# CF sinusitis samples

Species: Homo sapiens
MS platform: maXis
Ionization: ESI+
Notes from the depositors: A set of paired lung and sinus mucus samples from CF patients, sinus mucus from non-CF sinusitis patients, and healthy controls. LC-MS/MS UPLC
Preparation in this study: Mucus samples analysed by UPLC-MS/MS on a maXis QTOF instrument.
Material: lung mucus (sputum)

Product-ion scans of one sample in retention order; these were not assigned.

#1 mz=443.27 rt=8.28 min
pic 112.99 intensité 15
pic 177.01 intensité 10
pic 227.11 intensité 7
pic 246.82 intensité 7
pic 295.18 intensité 7
pic 323.23 intensité 43
pic 324.23 intensité 9
pic 326.25 intensité 7
pic 337.20 intensité 12
pic 341.24 intensité 100
pic 341.62 intensité 7
pic 342.24 intensité 21
pic 343.25 intensité 7
pic 359.25 intensité 43
pic 360.25 intensité 20
pic 361.24 intensité 7
pic 377.26 intensité 7
pic 382.26 intensité 7

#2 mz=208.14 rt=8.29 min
pic 100.99 intensité 29
pic 113.00 intensité 42
pic 114.13 intensité 34
pic 126.93 intensité 42
pic 131.00 intensité 100
pic 135.08 intensité 45
pic 144.00 intensité 34
pic 149.01 intensité 60
pic 169.06 intensité 20
pic 180.13 intensité 28
pic 182.99 intensité 27
pic 186.94 intensité 20

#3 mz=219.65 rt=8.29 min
pic 95.09 intensité 10
pic 97.99 intensité 12
pic 98.98 intensité 12
pic 112.99 intensité 29
pic 118.93 intensité 11
pic 126.04 intensité 9
pic 131.00 intensité 100
pic 131.02 intensité 9
pic 139.01 intensité 7
pic 149.01 intensité 34
pic 151.04 intensité 12
pic 154.10 intensité 12
pic 169.02 intensité 11
pic 170.96 intensité 9
pic 175.07 intensité 10
pic 175.96 intensité 12
pic 213.05 intensité 8
pic 213.09 intensité 13

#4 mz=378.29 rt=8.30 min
pic 105.02 intensité 13
pic 112.03 intensité 100
pic 112.53 intensité 10
pic 121.03 intensité 13
pic 131.00 intensité 16
pic 135.00 intensité 10
pic 208.14 intensité 10
pic 223.05 intensité 67
pic 228.65 intensité 9
pic 245.16 intensité 65
pic 245.66 intensité 27
pic 254.65 intensité 14
pic 267.27 intensité 13
pic 298.89 intensité 10
pic 331.22 intensité 12
pic 341.24 intensité 20
pic 356.18 intensité 10
pic 359.25 intensité 13

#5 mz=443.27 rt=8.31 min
pic 112.99 intensité 12
pic 131.00 intensité 24
pic 175.07 intensité 14
pic 195.97 intensité 14
pic 213.11 intensité 12
pic 224.91 intensité 15
pic 240.05 intensité 13
pic 319.20 intensité 12
pic 323.23 intensité 56
pic 324.23 intensité 13
pic 329.24 intensité 13
pic 341.24 intensité 100
pic 342.24 intensité 19
pic 344.39 intensité 13
pic 356.98 intensité 14
pic 359.24 intensité 60
pic 360.25 intensité 29
pic 363.25 intensité 12

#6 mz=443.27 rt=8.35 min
pic 131.00 intensité 17
pic 155.04 intensité 15
pic 166.07 intensité 14
pic 177.01 intensité 31
pic 212.92 intensité 16
pic 220.93 intensité 18
pic 323.22 intensité 63
pic 324.24 intensité 16
pic 341.23 intensité 100
pic 349.24 intensité 15
pic 354.33 intensité 16
pic 359.25 intensité 67
pic 362.14 intensité 14
pic 367.26 intensité 14
pic 382.26 intensité 18
pic 395.31 intensité 20
pic 398.27 intensité 16
pic 411.16 intensité 14

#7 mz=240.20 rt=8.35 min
pic 98.98 intensité 47
pic 99.97 intensité 16
pic 100.98 intensité 18
pic 112.99 intensité 32
pic 114.99 intensité 14
pic 116.98 intensité 11
pic 131.00 intensité 100
pic 133.01 intensité 14
pic 149.01 intensité 27
pic 150.21 intensité 5
pic 153.00 intensité 17
pic 167.02 intensité 21
pic 171.02 intensité 15
pic 172.03 intensité 25
pic 183.09 intensité 26
pic 200.00 intensité 18

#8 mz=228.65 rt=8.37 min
pic 95.09 intensité 39
pic 100.99 intensité 34
pic 112.99 intensité 21
pic 126.04 intensité 52
pic 131.00 intensité 100
pic 134.99 intensité 31
pic 149.01 intensité 81
pic 150.34 intensité 9
pic 183.09 intensité 34
pic 198.34 intensité 13

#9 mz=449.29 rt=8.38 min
pic 90.98 intensité 26
pic 139.04 intensité 20
pic 181.05 intensité 21
pic 241.08 intensité 20
pic 245.16 intensité 22
pic 259.03 intensité 22
pic 264.14 intensité 26
pic 323.18 intensité 20
pic 323.23 intensité 37
pic 329.24 intensité 21
pic 361.30 intensité 25
pic 363.24 intensité 24
pic 381.30 intensité 100
pic 382.30 intensité 41
pic 383.30 intensité 26
pic 401.47 intensité 17
pic 403.27 intensité 17
pic 447.24 intensité 19

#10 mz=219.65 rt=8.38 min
pic 95.09 intensité 13
pic 98.98 intensité 31
pic 100.97 intensité 11
pic 100.99 intensité 5
pic 109.11 intensité 13
pic 112.99 intensité 43
pic 131.00 intensité 100
pic 132.01 intensité 15
pic 133.00 intensité 13
pic 134.95 intensité 13
pic 138.10 intensité 10
pic 149.01 intensité 30
pic 167.03 intensité 13
pic 170.96 intensité 12

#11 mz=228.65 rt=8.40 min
pic 98.97 intensité 42
pic 111.12 intensité 46
pic 112.99 intensité 52
pic 121.09 intensité 42
pic 131.00 intensité 100
pic 134.99 intensité 35
pic 146.03 intensité 27
pic 147.28 intensité 16
pic 149.02 intensité 81
pic 150.01 intensité 29
pic 165.61 intensité 44

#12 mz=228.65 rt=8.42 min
pic 51.99 intensité 35
pic 109.10 intensité 30
pic 112.99 intensité 27
pic 131.00 intensité 100
pic 131.07 intensité 8
pic 133.00 intensité 39
pic 137.09 intensité 15
pic 149.01 intensité 47
pic 164.01 intensité 35
pic 194.92 intensité 27
pic 228.28 intensité 10
